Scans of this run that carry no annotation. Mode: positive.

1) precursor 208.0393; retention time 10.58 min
179.0832 7
173.0519 3
166.8696 100
166.0879 23
165.1040 8
163.1178 4
162.0918 4
160.9687 70
151.8587 4
151.0637 17
147.1138 3
145.0459 4
127.1593 84
100.1177 4

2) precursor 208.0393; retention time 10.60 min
178.1060 4
173.0693 3
166.9040 71
165.9204 18
165.1142 6
163.0118 5
162.0529 5
161.0460 48
151.1165 19
149.0843 4
147.1117 3
133.0597 4
131.0272 8
127.1004 100

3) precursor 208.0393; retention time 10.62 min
166.9255 100
165.9790 20
163.1435 5
162.0933 7
160.9980 51
147.1449 2
133.0618 11
131.1504 4
127.1598 75

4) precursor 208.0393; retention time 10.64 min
178.8629 4
173.1274 2
166.9924 62
166.0795 15
161.8562 5
161.0122 38
151.1975 9
145.0490 2
133.0788 6
130.9868 4
127.0873 100

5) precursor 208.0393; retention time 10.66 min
173.0225 2
166.8174 77
165.9915 15
162.9893 5
162.0315 6
160.9312 53
149.1084 3
145.1579 4
127.1595 100
89.0420 4
73.0159 7

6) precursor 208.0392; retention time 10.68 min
179.0310 4
166.8607 83
165.9652 17
165.0669 5
164.1580 2
162.9559 5
161.9770 6
160.9488 48
151.1160 9
145.1353 5
133.1470 9
131.0222 3
127.1157 100
89.0957 6

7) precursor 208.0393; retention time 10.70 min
166.9406 69
165.9853 15
165.0905 6
163.1072 3
160.9747 40
151.1588 6
144.9923 3
135.9360 3
133.1307 6
127.1154 100
107.0909 2

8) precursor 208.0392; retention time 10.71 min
178.2173 2
168.0892 2
166.9426 55
166.1215 10
164.0390 3
163.0777 3
162.0522 3
160.9299 34
151.1482 7
133.0861 3
130.9543 6
127.1701 100

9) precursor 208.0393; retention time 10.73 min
167.8433 5
166.8414 60
165.9829 12
165.1430 3
162.9811 4
162.1248 2
160.9919 32
149.0943 2
145.1909 2
133.1472 9
131.0282 6
127.1593 100
88.9947 5

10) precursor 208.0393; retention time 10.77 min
172.1083 4
167.9660 3
166.9127 57
165.8295 5
165.0737 2
161.0213 39
151.1092 5
144.9141 5
133.0741 5
127.1093 100
100.1045 4

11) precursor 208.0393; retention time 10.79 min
175.1089 2
166.8844 60
166.1141 8
162.1798 5
160.9137 27
151.1716 9
133.0605 5
131.0855 9
127.1279 100
117.0989 2

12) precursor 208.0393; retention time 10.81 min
178.9462 2
166.9086 55
166.0777 13
164.8711 3
162.0686 4
161.0571 28
151.1943 9
133.1336 3
131.0762 6
127.1512 100
73.0724 8

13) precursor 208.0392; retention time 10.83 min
178.9677 2
166.8137 47
165.8844 7
163.1349 3
160.9692 18
145.0760 3
131.1678 6
127.1655 100

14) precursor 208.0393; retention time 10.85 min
179.0126 3
168.1026 2
166.9231 35
165.9790 11
165.1067 4
163.9938 2
163.0826 3
162.0835 3
161.0086 29
151.0777 3
131.0317 5
127.1463 100

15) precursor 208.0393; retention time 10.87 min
166.8822 36
166.1086 8
163.8544 2
162.0133 2
160.9320 18
151.1128 3
127.0533 100
100.1278 2

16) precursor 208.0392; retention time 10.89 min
166.9058 36
166.1076 9
163.0722 2
162.0973 2
161.0721 15
151.1167 3
131.1009 4
127.1194 100
100.0917 3

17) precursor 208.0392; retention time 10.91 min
166.9193 35
165.9895 6
162.8642 2
162.0394 2
161.0762 20
151.1019 3
127.1430 100
89.0795 3

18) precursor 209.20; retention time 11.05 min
168.9579 2
168.0771 3
166.8952 3
128.1340 9
127.0960 100

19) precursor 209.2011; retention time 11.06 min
168.0151 3
127.1271 100

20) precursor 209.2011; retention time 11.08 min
167.9368 3
128.1512 9
127.1013 100

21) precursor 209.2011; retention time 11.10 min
169.0128 3
128.1379 6
127.1106 100

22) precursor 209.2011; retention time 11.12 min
168.9140 3
167.9545 2
128.1253 7
127.1468 100

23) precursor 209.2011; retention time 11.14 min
167.9237 3
128.1158 10
127.1028 100

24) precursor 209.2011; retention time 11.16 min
167.9004 3
166.9505 3
128.1139 9
127.0850 100

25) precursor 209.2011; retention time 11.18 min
167.9251 3
166.8960 3
127.1162 100

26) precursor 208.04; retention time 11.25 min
166.8684 34
166.0328 6
160.9507 12
151.1098 5
127.1542 100

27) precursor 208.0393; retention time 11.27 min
166.8117 28
165.9966 5
161.0084 13
150.9472 3
127.1208 100

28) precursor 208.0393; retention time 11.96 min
178.9063 2
175.9842 3
166.9000 74
166.0358 24
165.0980 5
163.1165 6
160.9730 41
151.1387 21
145.0167 5
133.1025 11
127.1644 100
125.0627 2
119.0459 4
100.1217 2

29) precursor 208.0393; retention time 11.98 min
179.0061 9
168.0934 2
166.8922 100
166.0679 38
165.1524 3
163.1633 5
162.1101 6
161.0042 47
158.0000 3
151.0512 26
145.0921 7
133.1326 16
131.1147 3
127.1009 100

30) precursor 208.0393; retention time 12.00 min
178.9014 6
177.9858 3
172.2125 3
166.8449 100
165.9932 25
165.0883 3
161.0273 53
149.1873 3
145.1090 7
133.0167 11
131.0222 4
127.1376 84
100.0634 4
89.0941 14

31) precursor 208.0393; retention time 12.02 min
182.9122 2
173.1519 4
167.8846 4
166.9262 100
166.0751 33
165.0276 6
163.0075 4
162.0267 3
160.9479 73
151.1031 35
145.1253 8
133.0948 12
127.1519 77
89.1015 12

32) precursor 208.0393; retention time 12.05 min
179.0521 5
171.1660 2
166.9002 94
166.0937 44
163.1279 7
162.0408 9
161.0117 53
151.0684 37
147.1128 5
144.9463 8
134.1424 3
133.1754 13
127.1535 100
89.0806 26

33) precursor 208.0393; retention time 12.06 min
173.1604 2
167.8049 5
166.8249 92
165.9721 21
165.1233 4
164.0968 3
163.1152 9
162.0363 7
160.9678 51
152.0914 3
151.1253 31
145.1599 9
133.1395 24
127.1687 100

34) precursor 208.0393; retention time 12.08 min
179.0309 4
177.0802 3
166.8798 100
165.9950 30
164.1116 4
163.1161 12
162.0613 5
161.0682 58
150.9887 32
149.1201 7
146.0107 7
145.1210 23
133.0531 30
99.9620 6

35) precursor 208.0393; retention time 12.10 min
178.9844 4
166.9046 100
166.0192 27
162.0061 10
160.9579 50
149.1644 3
148.0983 4
133.1095 18
131.0722 12
127.1577 89

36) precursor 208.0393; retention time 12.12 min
179.0419 2
168.1891 7
166.9138 100
166.0444 37
163.0658 5
162.1270 7
160.9987 57
152.1954 8
151.0786 45
145.1585 15
133.0673 24
127.1467 96
73.0283 5

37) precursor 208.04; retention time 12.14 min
175.2041 7
167.9698 5
166.8592 100
165.9671 19
163.0738 6
162.1309 4
161.0145 36
150.9588 34
145.1684 12
133.0667 24
127.1119 73
107.1186 4
90.0589 2
89.0684 27

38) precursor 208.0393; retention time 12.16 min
179.0972 2
166.8580 98
165.9328 27
164.9225 3
163.1613 6
161.9534 8
161.0302 51
152.1166 4
151.0816 54
145.1384 15
133.1140 27
127.1097 100
116.9733 3
89.1142 29

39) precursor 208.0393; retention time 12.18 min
166.9212 100
166.0761 33
165.0473 3
164.0322 5
163.0247 9
161.9085 4
161.1125 34
152.1903 4
151.1070 57
133.0873 42
130.9824 3
127.0901 91
89.0960 30
73.0800 2

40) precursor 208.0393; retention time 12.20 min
178.9315 4
173.1454 4
166.8525 100
166.0206 31
165.0403 6
164.1001 4
163.1552 3
162.0669 7
161.0436 40
145.1656 15
133.1253 29
107.1216 3
89.0630 45
73.1040 3

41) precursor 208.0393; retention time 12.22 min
178.9119 8
166.8734 100
165.9505 23
164.9957 12
161.9019 8
160.9982 71
151.0288 83
145.0912 28
134.1422 7
132.9984 58
131.0694 5
127.0945 86
89.0782 35
73.0930 4

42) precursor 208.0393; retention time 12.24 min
166.8633 97
165.9685 23
162.9381 3
161.9248 3
160.9768 63
152.1367 6
151.0835 64
145.0443 20
133.1403 46
127.1495 100
89.0743 40

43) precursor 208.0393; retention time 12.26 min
178.8517 5
166.8316 91
165.9438 17
165.2025 8
161.9318 5
161.0005 47
151.0665 77
147.0959 5
145.0700 30
133.0546 66
131.1217 5
127.1112 100
107.1463 7
89.0788 50

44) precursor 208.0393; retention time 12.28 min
178.8820 4
166.8949 68
165.9621 21
163.0819 5
162.0279 5
160.9778 42
152.0061 10
151.0511 100
145.1201 28
134.0536 4
133.0378 62
131.1125 3
89.9510 3
89.0872 44

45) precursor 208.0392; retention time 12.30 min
179.0722 5
166.8361 84
166.0804 16
165.0707 5
163.0738 11
162.1013 5
161.0005 57
152.1932 9
151.0653 100
146.1194 5
145.1197 27
134.0199 5
133.0430 69
127.1314 73

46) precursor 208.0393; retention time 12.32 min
178.9586 3
166.9005 55
165.9375 13
165.0139 3
161.0172 34
152.1207 7
151.0785 100
146.1004 3
145.1902 18
133.0440 58
107.1084 4
89.9888 2
89.1005 60

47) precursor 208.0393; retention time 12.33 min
179.0962 3
173.9458 3
166.8982 58
166.0251 19
163.1421 8
160.9553 30
152.1787 3
151.0869 100
146.0926 3
145.1711 29
133.0188 60
119.1152 2
107.0880 4
89.1046 55

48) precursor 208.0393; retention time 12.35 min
179.0585 6
172.0685 4
166.8109 96
166.0382 25
165.0265 9
163.0024 3
161.0041 47
152.1324 13
151.0395 98
146.0968 7
145.1739 33
133.0522 100
101.0698 5
89.0868 96

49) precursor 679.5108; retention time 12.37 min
644.4105 33
643.4689 97
563.4448 19
562.3561 56
453.2708 51
452.3799 100
436.2356 64
435.3070 73
337.2036 29
336.1945 70
326.2979 51
226.1641 21
210.1228 38
209.1372 50

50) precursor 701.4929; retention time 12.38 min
684.4493 16
683.4448 100
666.4933 25
665.4850 53
658.5204 18
657.4927 33
656.5226 9
655.4800 9
640.5648 9
617.5076 8
591.5206 32
574.4444 19
475.3207 11
457.3296 20

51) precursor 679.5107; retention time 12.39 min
644.5121 25
643.4128 67
563.3531 14
562.3381 48
453.3062 41
452.2874 100
436.3086 60
435.2972 64
337.1156 30
336.2278 43
326.2410 40
226.1223 18
210.2224 26
209.0972 37

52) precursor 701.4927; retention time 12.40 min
684.4053 16
683.4366 100
666.5170 17
665.4308 35
659.4672 10
658.3976 21
657.5645 43
639.6033 7
592.4734 7
591.4483 26
574.3890 14
475.3641 17
474.3666 12
457.2361 9

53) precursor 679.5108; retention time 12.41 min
644.4390 29
643.4557 83
563.4094 19
562.3238 62
453.2904 48
452.3708 100
436.2902 79
435.3510 68
337.1611 36
336.2203 63
326.2513 48
226.1794 22
210.1467 28
209.1225 38

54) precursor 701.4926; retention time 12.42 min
684.4440 30
683.4637 100
666.4391 27
665.4739 67
658.4056 16
657.3586 65
655.3696 20
641.3983 14
639.5955 19
592.4995 19
591.5062 35
573.4432 15
546.3685 14
457.4806 16

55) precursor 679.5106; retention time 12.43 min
644.3792 29
643.4236 73
632.6653 17
562.3740 54
453.2713 54
452.3136 100
436.2227 62
435.2437 56
337.2523 27
336.1642 61
326.2505 52
226.1586 24
210.1097 30
209.1895 32

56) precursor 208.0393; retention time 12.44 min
179.0156 6
176.0264 4
166.9752 100
166.1265 25
164.8934 5
163.0766 10
160.8976 52
156.0654 3
151.0921 90
134.1435 4
133.1572 49
123.1671 5
90.1152 5
89.1204 75

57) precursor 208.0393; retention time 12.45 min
180.0312 5
179.1293 3
166.8767 100
166.0184 20
165.1604 6
163.1584 3
161.9246 3
161.0293 40
152.0998 6
151.0814 60
147.0632 4
146.1075 3
144.9553 17
133.1396 33

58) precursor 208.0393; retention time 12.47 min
166.8641 100
166.0035 32
165.0523 5
163.0090 6
162.0762 9
161.0394 43
152.1255 4
151.1026 63
145.1320 21
133.1111 37
131.0846 6
127.1546 88
119.0977 3
89.1037 46

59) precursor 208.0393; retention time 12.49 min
178.9276 7
167.8907 3
166.8691 100
165.9787 23
165.1401 5
162.9630 10
161.9655 6
161.0483 45
151.0844 61
147.0033 4
145.1543 9
133.1059 30
131.0279 3
127.1475 59

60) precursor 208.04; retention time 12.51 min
179.0137 5
168.0508 4
166.8818 100
166.0670 38
163.1119 9
161.9581 5
161.0393 48
151.0360 45
149.1659 4
148.0660 5
145.0764 14
133.1056 21
127.1655 69
89.0481 27

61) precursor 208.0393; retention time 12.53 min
179.1190 3
166.8497 100
166.0082 25
165.1610 6
163.9245 4
163.1301 8
162.0518 12
160.9863 57
159.9454 3
152.1436 4
151.1048 41
134.1300 3
127.0870 83
100.1078 3

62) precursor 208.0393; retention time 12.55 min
179.1376 9
168.0519 3
166.8845 100
166.0048 35
165.1619 4
164.0337 4
163.0592 7
162.0953 5
161.0028 53
152.1273 4
145.0714 16
127.1441 70
89.0800 25

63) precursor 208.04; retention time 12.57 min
178.8917 8
173.2096 5
166.9124 100
166.0313 41
165.1567 5
164.1694 4
163.0152 8
162.1185 5
160.9971 55
151.1943 39
145.0988 15
133.1707 24
127.1549 80
89.0296 23

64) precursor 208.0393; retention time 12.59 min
183.1904 2
178.9651 4
166.8843 100
166.0490 27
163.0108 9
162.0535 3
161.0381 37
151.0599 30
145.1726 12
133.1333 18
131.1508 2
127.1155 70

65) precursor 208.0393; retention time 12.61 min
179.1707 4
178.1273 4
166.8113 100
165.9346 24
165.2118 5
163.0467 4
162.0462 4
160.9603 32
151.1328 29
147.1053 3
145.0380 5
133.0845 13
127.1264 69
89.0443 19

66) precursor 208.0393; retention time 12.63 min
168.0612 5
166.8607 100
166.1168 27
163.0014 3
160.9600 54
151.9472 8
151.0501 21
149.0756 6
145.1239 12
134.1321 3
127.0890 64
124.1545 5
119.0670 5
89.0168 9

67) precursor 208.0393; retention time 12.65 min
180.0715 4
175.1975 4
166.8264 100
166.0356 31
164.8084 7
162.9587 7
162.1246 7
161.0196 52
151.0758 34
145.0208 5
133.1552 18
131.1240 5
127.1126 80
89.0605 14

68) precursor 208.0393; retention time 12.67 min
178.8781 3
166.9357 100
166.1053 24
165.1379 3
163.0259 8
162.0554 5
161.0179 49
151.1048 29
149.1148 5
144.9628 15
133.1176 18
127.0798 67
107.1018 4
73.0883 5

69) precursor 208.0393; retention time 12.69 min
167.9799 4
167.0002 100
166.0663 35
164.8824 6
162.8923 3
161.9665 4
160.9526 57
151.0707 27
149.1760 3
147.1597 2
134.1465 3
133.0484 26
131.1260 5
89.1176 19

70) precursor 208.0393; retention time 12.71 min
175.9873 2
175.0548 3
166.9735 100
166.1244 46
164.9052 5
163.0385 7
162.1649 4
161.0480 58
151.9499 2
151.0801 28
145.1039 8
131.1010 4
127.1245 73
89.0780 16

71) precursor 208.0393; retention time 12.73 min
178.8264 5
166.8549 100
166.1239 23
165.2032 3
162.9404 10
162.1532 4
160.9854 46
151.1396 25
146.9609 2
145.0821 11
133.1380 18
100.0532 2
89.0952 14

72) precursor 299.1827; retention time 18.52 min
299.1820 100
269.9870 4
269.0724 2
267.2282 2
258.8786 11
257.9291 15
256.9171 12
254.0938 2
253.0180 3
241.8374 2
235.0399 2
232.1625 2
188.9998 2
165.0924 1

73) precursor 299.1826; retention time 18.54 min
299.1801 100
277.0680 1
263.0253 3
258.9464 9
257.9640 21
256.9633 14
256.2964 3
254.2156 2
251.9832 1
241.1105 1
235.0866 1
173.0402 1
147.1123 1
145.8324 1

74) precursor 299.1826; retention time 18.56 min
276.9606 7
271.9189 7
263.2659 12
258.7827 61
257.9518 100
256.8947 47
255.1562 6
254.0379 7
253.0326 17
252.1598 13
250.9997 5
246.1107 8
217.1429 8
168.1376 7

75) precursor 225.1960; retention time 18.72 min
200.7786 2
183.8675 28
182.9670 100
182.1254 3
180.1034 3
165.0776 2
148.0132 2
143.0803 50
83.1109 26

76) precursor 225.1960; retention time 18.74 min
190.8287 2
189.1682 3
183.8889 33
182.9139 100
162.0324 3
143.0979 76
137.1011 2
101.0866 5
83.1126 31

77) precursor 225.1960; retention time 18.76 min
201.1130 2
189.0763 2
184.9804 7
183.9255 28
182.9393 100
182.1561 6
149.1093 2
143.0929 84

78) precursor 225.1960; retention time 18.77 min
225.1942 13
184.0254 5
182.9254 17
143.0971 12
101.0440 3
100.1304 100
83.1093 5

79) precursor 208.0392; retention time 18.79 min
178.9890 6
166.9009 100
166.0067 53
164.9936 5
161.9214 2
161.0178 26
151.0948 10
145.1856 5
133.0707 6

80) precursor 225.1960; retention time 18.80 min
196.2461 2
183.9168 27
182.9510 100
143.0965 53
101.1170 7

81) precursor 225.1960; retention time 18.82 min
183.9460 8
182.8930 33
143.0644 11
100.1347 100

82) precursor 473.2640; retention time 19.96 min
431.9288 67
429.0761 74
428.0226 100
427.2078 59
426.2052 45
424.0941 45
405.9106 29
390.9210 24
381.2197 29
334.7155 47
326.8183 30
325.1531 67
317.2487 48
255.1261 22

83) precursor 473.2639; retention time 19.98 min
443.2160 32
436.8091 26
432.0483 98
431.0156 37
428.8470 30
428.0126 66
426.7920 58
417.0963 39
415.0519 45
390.9773 100
371.8218 40
339.0800 25
326.9233 25
314.1519 36

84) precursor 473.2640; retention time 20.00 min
443.5322 24
439.1387 18
437.1822 25
432.2761 45
431.4157 58
429.8067 28
427.4760 100
426.4901 54
419.3232 24
415.0038 16
405.7787 25
365.0611 17
322.8537 18
302.2344 20

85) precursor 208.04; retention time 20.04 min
177.8922 3
176.1097 3
166.9135 100
165.9812 84
165.0355 7
163.1149 5
162.0584 4
160.9826 37
151.1531 8
148.1141 3
145.1742 5
130.9705 3
127.1716 38
100.0624 3

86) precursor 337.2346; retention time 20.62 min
296.9142 9
295.7688 70
294.9131 19
291.0269 10
290.0061 3
247.3134 2
129.1201 28
128.1157 5
127.0685 100

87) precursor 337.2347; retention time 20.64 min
296.7203 2
295.7460 55
294.9435 16
290.9465 7
130.0515 2
129.0437 32
128.0232 3
127.0160 100

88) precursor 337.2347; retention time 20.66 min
295.8011 41
294.8892 13
290.9189 5
256.2546 2
129.0092 25
128.0574 6
127.0411 100

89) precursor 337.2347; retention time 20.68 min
295.8495 37
294.9314 7
291.0563 6
129.0027 25
128.0994 2
127.0189 100

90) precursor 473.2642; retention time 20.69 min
433.0331 31
432.0776 41
426.6685 100
415.0943 18
410.2877 27
404.9406 44
394.1496 31
373.3661 19
328.1133 24
327.0562 32
324.8147 19
312.1448 22
305.0494 24
191.0365 28

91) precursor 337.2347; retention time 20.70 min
306.8987 2
296.8145 7
295.8209 83
294.9750 23
290.9098 12
289.8775 4
282.1576 2
281.1562 2
276.0042 3
130.1182 3
128.9957 38
128.1613 5
127.0139 100

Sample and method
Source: Thalassiosira pseudonana
Acquired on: Thermo Scientific LTQ FT Ultra
Extract: 90:10 water:acetonitrile
Method: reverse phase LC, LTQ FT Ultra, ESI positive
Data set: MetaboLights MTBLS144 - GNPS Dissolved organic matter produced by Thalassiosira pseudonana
